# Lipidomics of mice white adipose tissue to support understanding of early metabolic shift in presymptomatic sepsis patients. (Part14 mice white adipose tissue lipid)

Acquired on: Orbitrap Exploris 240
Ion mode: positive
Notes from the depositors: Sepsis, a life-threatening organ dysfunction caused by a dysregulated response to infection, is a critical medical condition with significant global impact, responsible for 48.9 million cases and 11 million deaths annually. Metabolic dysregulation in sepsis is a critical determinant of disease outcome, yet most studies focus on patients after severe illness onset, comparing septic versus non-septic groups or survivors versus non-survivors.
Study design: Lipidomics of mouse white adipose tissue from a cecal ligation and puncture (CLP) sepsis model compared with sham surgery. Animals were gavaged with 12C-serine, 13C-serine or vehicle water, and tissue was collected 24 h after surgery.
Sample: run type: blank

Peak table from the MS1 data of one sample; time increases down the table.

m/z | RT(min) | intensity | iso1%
909.556 | 16.43 | 5.2e4 | -
904.832 | 16.45 | 1.9e5 | 62
869.699 | 16.45 | 1.2e5 | -
916.833 | 16.45 | 1.0e5 | 85
1020.698 | 16.45 | 6.9e4 | -
743.678 | 16.45 | 6.6e4 | -
905.757 | 16.46 | 2.2e5 | 55
895.715 | 16.46 | 2.1e5 | -
956.865 | 16.46 | 1.8e5 | 71
854.732 | 16.46 | 1.4e5 | -
921.732 | 16.46 | 1.3e5 | 62
942.848 | 16.46 | 8.3e4 | 72
760.550 | 16.46 | 6.7e4 | -
779.577 | 16.46 | 6.0e4 | -
953.582 | 16.46 | 5.4e4 | -
403.353 | 16.46 | 5.0e4 | -
541.450 | 16.46 | 4.9e4 | -
716.520 | 16.47 | 9.4e4 | -
497.424 | 16.47 | 5.5e4 | -
623.804 | 16.47 | 5.5e4 | -
278.893 | 16.48 | 1.4e5 | -
767.562 | 16.48 | 6.1e4 | -
733.548 | 16.49 | 8.0e4 | -
895.000 | 16.50 | 6.0e4 | -
691.506 | 16.50 | 5.9e4 | -
768.563 | 16.50 | 5.9e4 | -
817.717 | 16.50 | 5.8e4 | -
834.616 | 16.50 | 4.9e4 | -
831.684 | 16.51 | 1.5e5 | -
687.507 | 16.51 | 9.0e4 | -
795.584 | 16.51 | 7.6e4 | -
728.659 | 16.51 | 6.4e4 | 56
965.717 | 16.51 | 5.8e4 | -
300.202 | 16.51 | 5.4e4 | -
1100.812 | 16.52 | 5.4e4 | -
529.414 | 16.52 | 4.7e4 | -
869.645 | 16.53 | 6.7e4 | -
701.409 | 16.53 | 6.3e4 | -
775.566 | 16.53 | 5.1e4 | -
855.970 | 16.53 | 4.8e4 | -
764.785 | 16.54 | 7.7e4 | -
927.689 | 16.54 | 6.9e4 | -
893.837 | 16.54 | 6.2e4 | -
832.687 | 16.56 | 6.8e4 | -
830.608 | 16.56 | 6.3e4 | -
631.393 | 16.56 | 6.2e4 | -
956.708 | 16.56 | 5.6e4 | -
584.438 | 16.56 | 4.9e4 | -
1212.840 | 16.57 | 5.9e4 | -
1048.803 | 16.57 | 5.1e4 | -
867.741 | 16.57 | 4.9e4 | -
743.543 | 16.58 | 6.7e4 | -
857.700 | 16.58 | 6.0e4 | -
862.785 | 16.59 | 1.0e5 | 48
841.726 | 16.59 | 9.6e4 | 71
757.557 | 16.59 | 7.1e4 | -
875.986 | 16.59 | 6.5e4 | -
953.041 | 16.59 | 5.4e4 | -
794.083 | 16.59 | 5.3e4 | -
959.789 | 16.60 | 9.7e4 | -
1010.895 | 16.60 | 6.5e4 | 77
587.868 | 16.60 | 5.5e4 | -
954.833 | 16.61 | 1.4e5 | 63
975.761 | 16.61 | 8.2e4 | -
770.567 | 16.61 | 6.8e4 | -
652.412 | 16.61 | 5.5e4 | -
993.744 | 16.61 | 5.3e4 | -
573.359 | 16.62 | 6.7e4 | -
789.482 | 16.62 | 5.6e4 | -
847.618 | 16.62 | 5.2e4 | -
818.598 | 16.63 | 8.1e4 | -
1014.252 | 16.63 | 7.9e4 | -
723.582 | 16.63 | 5.8e4 | -
757.648 | 16.63 | 5.6e4 | -
212.143 | 16.63 | 5.1e4 | -
753.560 | 16.64 | 7.3e4 | -
838.613 | 16.64 | 6.1e4 | -
480.426 | 16.64 | 4.8e4 | -
820.602 | 16.65 | 6.6e4 | -
604.790 | 16.65 | 6.1e4 | -
674.504 | 16.65 | 6.0e4 | -
806.598 | 16.67 | 7.8e4 | -
840.624 | 16.67 | 7.8e4 | -
469.296 | 16.67 | 5.9e4 | -
446.121 | 16.67 | 5.4e4 | -
759.230 | 16.68 | 1.2e5 | -
681.845 | 16.68 | 7.1e4 | -
624.138 | 16.68 | 6.2e4 | -
754.553 | 16.68 | 5.5e4 | -
702.213 | 16.68 | 4.9e4 | -
800.717 | 16.68 | 4.7e4 | -
615.454 | 16.69 | 7.4e4 | -
914.347 | 16.69 | 7.2e4 | -
869.647 | 16.69 | 7.0e4 | -
788.577 | 16.69 | 6.1e4 | -
242.925 | 16.69 | 5.8e4 | -
871.715 | 16.70 | 1.8e5 | 61
918.848 | 16.70 | 1.5e5 | 73
609.882 | 16.70 | 8.7e4 | -
985.231 | 16.70 | 8.0e4 | -
436.400 | 16.70 | 7.2e4 | -
413.266 | 16.70 | 5.1e4 | -
676.009 | 16.70 | 5.0e4 | -
923.746 | 16.71 | 1.8e5 | 47
897.731 | 16.71 | 1.7e5 | 64
944.865 | 16.71 | 1.4e5 | 50
749.548 | 16.71 | 1.1e5 | -
930.847 | 16.71 | 9.1e4 | -
665.461 | 16.71 | 6.6e4 | -
663.166 | 16.71 | 5.4e4 | -
280.890 | 16.71 | 4.9e4 | -
983.714 | 16.71 | 4.9e4 | -
786.576 | 16.71 | 4.8e4 | -
659.514 | 16.71 | 4.8e4 | -
892.833 | 16.72 | 1.5e5 | 59
777.575 | 16.72 | 7.7e4 | -
705.519 | 16.72 | 6.9e4 | -
1090.741 | 16.72 | 6.8e4 | -
772.568 | 16.72 | 6.2e4 | -
466.374 | 16.72 | 5.2e4 | -
1130.336 | 16.72 | 4.8e4 | -
803.590 | 16.73 | 9.6e4 | -
744.653 | 16.73 | 8.1e4 | -
607.960 | 16.73 | 7.8e4 | -
273.167 | 16.73 | 6.1e4 | -
741.547 | 16.73 | 5.9e4 | -
541.451 | 16.73 | 5.0e4 | -
711.398 | 16.73 | 5.0e4 | -
895.334 | 16.74 | 5.7e4 | -
595.372 | 16.74 | 5.0e4 | -
856.306 | 16.75 | 8.7e4 | -
1071.792 | 16.75 | 7.4e4 | -
760.553 | 16.75 | 6.7e4 | -
798.927 | 16.75 | 5.5e4 | -
1076.763 | 16.76 | 5.1e4 | -
551.345 | 16.77 | 4.7e4 | -
797.928 | 16.79 | 7.2e4 | -
830.612 | 16.79 | 6.3e4 | -
573.440 | 16.79 | 4.9e4 | -
791.589 | 16.80 | 9.3e4 | -
820.604 | 16.80 | 5.1e4 | -
898.666 | 16.80 | 4.8e4 | -
843.741 | 16.81 | 1.9e5 | -
703.507 | 16.81 | 6.2e4 | -
279.159 | 16.81 | 4.7e4 | -
859.715 | 16.82 | 9.7e4 | 52
875.318 | 16.83 | 5.3e4 | -
855.971 | 16.83 | 4.9e4 | -
844.744 | 16.84 | 1.3e5 | -
377.326 | 16.84 | 8.7e4 | -
1072.294 | 16.84 | 8.0e4 | -
557.348 | 16.84 | 7.4e4 | -
1040.632 | 16.84 | 6.7e4 | -
639.659 | 16.84 | 6.5e4 | -
474.381 | 16.84 | 6.0e4 | -
614.409 | 16.84 | 5.9e4 | -
656.494 | 16.84 | 5.9e4 | -
983.713 | 16.84 | 5.5e4 | -
920.863 | 16.85 | 1.4e5 | 75
996.604 | 16.85 | 9.6e4 | 71
818.593 | 16.85 | 8.5e4 | -
425.364 | 16.85 | 6.9e4 | -
236.168 | 16.85 | 6.4e4 | -
978.761 | 16.85 | 6.1e4 | -
993.742 | 16.85 | 6.0e4 | -
406.389 | 16.85 | 5.2e4 | -
300.202 | 16.85 | 4.8e4 | -
864.800 | 16.86 | 1.7e5 | 66
801.585 | 16.86 | 1.7e5 | -
331.248 | 16.86 | 1.6e5 | -
788.680 | 16.86 | 1.2e5 | 56
1361.353 | 16.86 | 1.1e5 | 64
746.560 | 16.86 | 9.6e4 | -
1043.273 | 16.86 | 9.2e4 | -
628.464 | 16.86 | 8.2e4 | -
711.398 | 16.86 | 8.2e4 | -
350.254 | 16.86 | 8.1e4 | -
520.436 | 16.86 | 7.7e4 | -
447.346 | 16.86 | 7.7e4 | -
732.617 | 16.86 | 7.4e4 | -
251.047 | 16.86 | 7.2e4 | -
876.531 | 16.86 | 7.1e4 | -
364.342 | 16.86 | 6.7e4 | -
672.526 | 16.86 | 6.4e4 | -
251.185 | 16.86 | 6.3e4 | -
734.527 | 16.86 | 6.2e4 | -
732.447 | 16.86 | 5.9e4 | -
529.414 | 16.86 | 5.9e4 | -
723.582 | 16.86 | 5.6e4 | -
362.926 | 16.86 | 5.5e4 | -
604.456 | 16.86 | 5.0e4 | 145
717.725 | 16.87 | 1.9e5 | -
731.739 | 16.87 | 1.5e5 | 64
426.343 | 16.87 | 1.4e5 | -
890.817 | 16.87 | 1.2e5 | -
820.500 | 16.87 | 1.1e5 | -
584.438 | 16.87 | 1.0e5 | -
356.909 | 16.87 | 9.1e4 | -
612.375 | 16.87 | 8.0e4 | -
205.086 | 16.87 | 7.8e4 | -
684.611 | 16.87 | 7.3e4 | -
629.196 | 16.87 | 7.0e4 | -
979.763 | 16.87 | 6.9e4 | -
775.690 | 16.87 | 6.8e4 | -
673.493 | 16.87 | 6.7e4 | -
298.347 | 16.87 | 6.5e4 | -
631.393 | 16.87 | 6.3e4 | -
372.184 | 16.87 | 5.7e4 | -
388.378 | 16.87 | 5.1e4 | -
220.935 | 16.88 | 2.3e5 | -
703.709 | 16.88 | 2.2e5 | 58
701.633 | 16.88 | 2.2e5 | 26
338.342 | 16.88 | 1.8e5 | -
992.740 | 16.88 | 1.5e5 | -
1353.246 | 16.88 | 1.3e5 | -
408.368 | 16.88 | 1.3e5 | -
805.493 | 16.88 | 1.2e5 | -
386.378 | 16.88 | 1.2e5 | -
810.756 | 16.88 | 1.2e5 | -
690.501 | 16.88 | 1.1e5 | -
775.564 | 16.88 | 1.0e5 | -
513.322 | 16.88 | 1.0e5 | -
403.353 | 16.88 | 1.0e5 | -
933.695 | 16.88 | 9.8e4 | -
537.535 | 16.88 | 9.5e4 | -
499.314 | 16.88 | 8.8e4 | -
624.237 | 16.88 | 8.4e4 | -
683.601 | 16.88 | 8.1e4 | -
460.364 | 16.88 | 8.0e4 | -
243.211 | 16.88 | 7.8e4 | -
226.180 | 16.88 | 7.7e4 | -
927.689 | 16.88 | 7.4e4 | -
956.709 | 16.88 | 7.0e4 | -
659.481 | 16.88 | 6.9e4 | -
666.687 | 16.88 | 6.8e4 | -
685.204 | 16.88 | 6.7e4 | -
488.396 | 16.88 | 6.6e4 | -
439.382 | 16.88 | 6.5e4 | -
568.348 | 16.88 | 6.5e4 | -
475.415 | 16.88 | 6.3e4 | -
371.227 | 16.88 | 6.1e4 | -
719.290 | 16.88 | 5.9e4 | -
203.086 | 16.90 | 2.2e5 | -
1006.721 | 16.90 | 1.3e5 | -
406.120 | 16.90 | 1.2e5 | -
772.566 | 16.90 | 1.0e5 | -
765.575 | 16.90 | 1.0e5 | -
965.714 | 16.90 | 9.0e4 | -
743.546 | 16.90 | 8.3e4 | -
238.099 | 16.90 | 7.4e4 | -
488.301 | 16.90 | 6.8e4 | -
670.242 | 16.90 | 6.8e4 | -
1048.803 | 16.90 | 6.7e4 | -
305.912 | 16.90 | 6.6e4 | -
584.358 | 16.90 | 6.5e4 | -
321.264 | 16.90 | 6.3e4 | -
653.407 | 16.90 | 5.9e4 | -
311.930 | 16.90 | 5.4e4 | -
639.398 | 16.90 | 5.1e4 | -
865.529 | 16.90 | 5.1e4 | -
420.885 | 16.90 | 5.1e4 | -
597.224 | 16.90 | 4.8e4 | -
628.500 | 16.91 | 1.2e5 | -
665.461 | 16.91 | 1.0e5 | -
788.578 | 16.91 | 8.5e4 | -
937.571 | 16.91 | 7.8e4 | -
623.803 | 16.91 | 7.6e4 | -
800.717 | 16.91 | 7.3e4 | -
793.581 | 16.91 | 6.6e4 | -
869.647 | 16.92 | 7.0e4 | -
786.702 | 16.92 | 6.8e4 | -
898.666 | 16.92 | 6.6e4 | -
498.452 | 16.92 | 6.5e4 | -
817.944 | 16.93 | 1.0e5 | -
1101.314 | 16.93 | 5.5e4 | -
335.279 | 16.94 | 8.9e4 | -
875.985 | 16.94 | 5.1e4 | -
595.372 | 16.94 | 4.9e4 | -
201.008 | 16.95 | 4.8e4 | -
960.894 | 16.96 | 8.9e4 | 74
909.555 | 16.96 | 5.6e4 | -
820.601 | 16.96 | 5.1e4 | -
1080.793 | 16.96 | 4.8e4 | -
934.879 | 16.97 | 2.1e5 | 51
873.731 | 16.97 | 2.1e5 | 60
883.772 | 16.97 | 2.0e5 | 56
899.745 | 16.97 | 7.2e4 | -
703.508 | 16.97 | 5.7e4 | -
731.036 | 16.97 | 5.3e4 | -
1041.635 | 16.97 | 5.1e4 | -
904.832 | 16.98 | 1.6e5 | 59
909.790 | 16.98 | 7.2e4 | -
910.791 | 16.98 | 6.9e4 | -
755.554 | 16.98 | 6.4e4 | -
413.266 | 16.98 | 5.8e4 | -
896.855 | 16.98 | 5.0e4 | -
1101.814 | 16.98 | 4.9e4 | -
848.627 | 16.99 | 9.4e4 | -
551.345 | 16.99 | 6.0e4 | -
921.866 | 16.99 | 5.4e4 | -
1014.751 | 17.01 | 7.1e4 | -
847.619 | 17.01 | 6.1e4 | -
801.587 | 17.02 | 7.8e4 | -
914.346 | 17.02 | 7.1e4 | -
414.868 | 17.02 | 4.7e4 | -
760.553 | 17.03 | 7.4e4 | -
818.277 | 17.03 | 5.3e4 | -
767.562 | 17.04 | 7.2e4 | -
820.601 | 17.05 | 6.4e4 | -
578.437 | 17.05 | 6.2e4 | -
1034.823 | 17.05 | 4.9e4 | -
777.575 | 17.06 | 8.2e4 | -
749.550 | 17.06 | 6.0e4 | -
682.515 | 17.06 | 5.5e4 | -
658.478 | 17.06 | 5.2e4 | -
895.333 | 17.06 | 5.0e4 | -
1021.702 | 17.06 | 4.7e4 | -
701.408 | 17.07 | 5.8e4 | -
201.008 | 17.07 | 4.7e4 | -
595.372 | 17.08 | 5.9e4 | -
825.773 | 17.08 | 5.0e4 | -
933.694 | 17.08 | 4.9e4 | -
636.981 | 17.08 | 4.8e4 | -
866.817 | 17.09 | 1.5e5 | -
871.773 | 17.09 | 7.9e4 | 58
797.928 | 17.09 | 7.4e4 | 68
623.804 | 17.09 | 5.8e4 | -
814.598 | 17.09 | 5.7e4 | -
923.883 | 17.10 | 7.5e4 | -
565.855 | 17.10 | 6.6e4 | -
446.121 | 17.10 | 4.9e4 | -
1068.647 | 17.10 | 4.8e4 | -
818.593 | 17.12 | 7.8e4 | -
834.616 | 17.12 | 6.1e4 | -
571.429 | 17.12 | 5.8e4 | -
1048.803 | 17.12 | 4.9e4 | -
734.527 | 17.13 | 5.0e4 | -
653.408 | 17.13 | 5.0e4 | -
876.640 | 17.13 | 5.0e4 | -
617.467 | 17.14 | 7.5e4 | -
849.630 | 17.14 | 5.4e4 | -
298.347 | 17.14 | 4.8e4 | -
794.081 | 17.15 | 6.0e4 | -
609.881 | 17.15 | 5.8e4 | -
806.593 | 17.15 | 5.5e4 | -
914.678 | 17.15 | 5.4e4 | -
604.790 | 17.15 | 5.3e4 | -
833.606 | 17.15 | 4.8e4 | -
488.396 | 17.15 | 4.7e4 | -
1159.355 | 17.16 | 5.3e4 | -
719.537 | 17.18 | 5.3e4 | -
819.597 | 17.18 | 5.1e4 | -
785.578 | 17.19 | 6.9e4 | -
656.495 | 17.20 | 6.4e4 | -
743.679 | 17.20 | 6.3e4 | -
894.662 | 17.20 | 6.1e4 | -
736.040 | 17.20 | 5.3e4 | -
477.302 | 17.20 | 5.3e4 | -
701.410 | 17.20 | 4.8e4 | -
923.882 | 17.21 | 7.8e4 | -
901.762 | 17.22 | 1.8e5 | 46
908.864 | 17.22 | 1.3e5 | -
789.576 | 17.22 | 1.2e5 | -
753.561 | 17.22 | 8.0e4 | -
962.911 | 17.22 | 7.5e4 | -
786.575 | 17.22 | 6.5e4 | -
803.590 | 17.22 | 6.2e4 | -
631.393 | 17.22 | 5.5e4 | 79
906.848 | 17.24 | 1.4e5 | 63
788.577 | 17.24 | 8.6e4 | -
728.659 | 17.24 | 5.5e4 | -
981.597 | 17.24 | 5.5e4 | -
922.881 | 17.25 | 1.4e5 | -
847.619 | 17.26 | 6.5e4 | -
1041.635 | 17.26 | 4.9e4 | -
1042.771 | 17.27 | 7.7e4 | -
784.574 | 17.27 | 6.5e4 | -
521.829 | 17.27 | 6.5e4 | -
760.546 | 17.27 | 6.2e4 | -
604.456 | 17.27 | 6.1e4 | -
1101.315 | 17.29 | 6.3e4 | -
875.987 | 17.29 | 6.1e4 | -
607.960 | 17.29 | 5.2e4 | -
965.713 | 17.29 | 5.1e4 | -
762.561 | 17.30 | 7.8e4 | -
806.592 | 17.30 | 7.5e4 | -
818.277 | 17.30 | 6.7e4 | -
991.735 | 17.30 | 6.3e4 | -
951.912 | 17.30 | 5.4e4 | -
898.667 | 17.30 | 5.1e4 | -
251.185 | 17.30 | 5.0e4 | -
535.335 | 17.31 | 7.2e4 | -
894.848 | 17.32 | 1.2e5 | 74
820.602 | 17.32 | 6.7e4 | -
899.803 | 17.32 | 6.4e4 | 67
818.101 | 17.32 | 5.3e4 | -
726.534 | 17.32 | 5.0e4 | -
609.881 | 17.32 | 4.9e4 | -
767.562 | 17.33 | 1.0e5 | -
766.561 | 17.33 | 4.8e4 | -
